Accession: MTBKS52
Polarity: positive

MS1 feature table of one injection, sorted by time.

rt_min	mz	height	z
18.49	111.027	8.1e0	-
18.50	115.967	1.6e1	-
18.51	159.972	3.2e1	-
18.52	111.975	1.9e1	-
18.54	118.946	4.9e1	-
18.54	155.002	3.1e1	-
18.55	146.948	2.1e1	-
18.55	140.996	9.1e0	-
18.57	111.974	9.7e0	-
18.58	258.890	3.4e1	-
18.58	303.904	1.0e1	-
18.59	186.960	3.1e1	-
18.59	114.978	1.7e1	-
18.60	201.015	1.3e1	-
18.62	262.861	8.1e0	-
18.64	126.982	8.7e0	-
18.66	117.938	3.2e1	-
18.66	275.896	8.1e0	-
18.66	146.941	1.4e1	-
18.67	135.947	2.3e1	-
18.68	114.969	1.4e1	-
18.69	111.974	1.0e1	-
18.71	142.969	3.8e1	-
18.71	112.963	9.1e0	-
18.72	135.949	3.4e1	-
18.76	186.962	2.2e1	-
18.76	107.954	1.3e1	-
18.78	114.965	1.0e1	-
18.79	102.093	1.6e1	-
18.79	160.993	9.1e0	-
18.83	130.971	2.8e1	-
18.86	143.962	2.7e1	-
18.87	118.944	4.4e1	-
18.87	408.789	1.3e1	-
18.88	262.863	8.1e0	-
18.91	102.095	1.5e1	-
18.92	408.799	1.2e1	-
18.93	155.009	3.0e1	-
18.93	100.932	9.1e0	-
18.93	143.965	3.1e1	-
